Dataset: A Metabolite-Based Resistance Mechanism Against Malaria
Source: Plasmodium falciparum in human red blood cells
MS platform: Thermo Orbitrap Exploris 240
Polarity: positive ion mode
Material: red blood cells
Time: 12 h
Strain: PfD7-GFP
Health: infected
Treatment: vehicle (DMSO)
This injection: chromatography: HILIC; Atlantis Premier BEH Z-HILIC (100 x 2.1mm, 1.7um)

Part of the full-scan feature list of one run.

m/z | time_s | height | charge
844.162 | 1037 | 2.5e5 | -
839.220 | 1037 | 2.5e5 | -
757.752 | 1037 | 2.3e5 | 2
799.736 | 1037 | 2.1e5 | -
758.650 | 1037 | 2.0e5 | -
799.686 | 1037 | 1.7e5 | -
846.273 | 1037 | 1.6e5 | -
794.103 | 1037 | 1.6e5 | -
801.577 | 1037 | 1.4e5 | -
800.840 | 1037 | 1.3e5 | -
796.368 | 1038 | 4.9e5 | -
844.663 | 1038 | 4.3e5 | -
893.818 | 1038 | 3.4e5 | -
887.172 | 1038 | 2.2e5 | -
886.350 | 1038 | 2.1e5 | -
844.219 | 1038 | 2.0e5 | -
858.394 | 1038 | 1.9e5 | -
858.450 | 1038 | 1.8e5 | -
882.574 | 1038 | 1.7e5 | -
846.551 | 1038 | 1.5e5 | 3
839.942 | 1038 | 1.3e5 | -
801.050 | 1038 | 1.3e5 | -
800.366 | 1039 | 4.0e5 | -
721.144 | 1039 | 4.0e5 | -
844.441 | 1039 | 3.5e5 | -
887.408 | 1039 | 2.6e5 | -
843.275 | 1039 | 2.6e5 | -
890.116 | 1039 | 2.2e5 | -
837.052 | 1039 | 2.2e5 | -
846.830 | 1039 | 2.2e5 | -
885.408 | 1039 | 2.1e5 | -
840.721 | 1039 | 1.8e5 | -
845.996 | 1039 | 1.4e5 | -
151.096 | 1039 | 1.1e5 | -
813.054 | 1039 | 1.1e5 | -
805.582 | 1040 | 4.1e5 | -
838.276 | 1040 | 2.9e5 | -
889.467 | 1040 | 2.7e5 | -
846.996 | 1040 | 1.9e5 | -
892.411 | 1040 | 1.7e5 | -
885.351 | 1040 | 1.5e5 | -
779.335 | 1040 | 1.5e5 | -
795.630 | 1040 | 1.5e5 | -
792.998 | 1040 | 1.5e5 | -
888.763 | 1040 | 1.4e5 | -
886.584 | 1040 | 1.3e5 | -
765.503 | 1040 | 1.3e5 | -
844.552 | 1041 | 4.5e5 | -
894.349 | 1041 | 2.8e5 | -
723.478 | 1041 | 2.7e5 | -
857.669 | 1041 | 2.5e5 | -
794.210 | 1041 | 2.2e5 | -
795.106 | 1041 | 1.6e5 | -
840.110 | 1041 | 1.6e5 | -
858.505 | 1041 | 1.4e5 | -
896.702 | 1041 | 1.2e5 | -
799.997 | 1042 | 2.9e5 | -
893.936 | 1042 | 2.8e5 | -
839.777 | 1042 | 2.6e5 | -
805.741 | 1042 | 2.4e5 | -
843.164 | 1042 | 2.4e5 | -
892.878 | 1042 | 2.3e5 | -
779.700 | 1042 | 2.1e5 | -
895.465 | 1042 | 1.9e5 | -
843.056 | 1042 | 1.9e5 | -
840.054 | 1042 | 1.7e5 | -
800.681 | 1042 | 1.4e5 | -
887.114 | 1042 | 1.4e5 | -
194.975 | 1042 | 1.0e5 | -
754.297 | 1042 | 1.0e5 | -
887.233 | 1043 | 2.5e5 | -
797.790 | 1043 | 2.2e5 | -
837.162 | 1043 | 1.8e5 | -
798.946 | 1043 | 1.8e5 | -
837.941 | 1043 | 1.8e5 | -
837.110 | 1043 | 1.7e5 | -
896.583 | 1043 | 1.6e5 | -
190.979 | 1043 | 1.9e5 | -
757.702 | 1043 | 1.6e5 | -
758.450 | 1043 | 1.6e5 | -
888.939 | 1044 | 2.4e5 | -
885.798 | 1044 | 1.1e5 | -
844.220 | 1045 | 1.3e5 | -
758.301 | 1045 | 1.3e5 | -
210.110 | 1045 | 8.5e4 | -
891.469 | 1046 | 1.8e5 | -
839.611 | 1046 | 1.4e5 | -
139.123 | 1047 | 2.4e5 | -
840.832 | 1047 | 1.2e5 | -
796.473 | 1047 | 1.1e5 | -
90.091 | 1047 | 1.0e5 | -
428.036 | 1047 | 6.2e4 | -
83.060 | 1049 | 1.9e5 | -
836.550 | 1049 | 1.2e5 | -
374.301 | 1049 | 9.0e4 | -
850.280 | 1049 | 8.2e4 | -
72.081 | 1050 | 2.8e5 | -
114.091 | 1051 | 1.5e5 | -
157.133 | 1052 | 1.2e5 | -
845.055 | 1052 | 1.1e5 | -
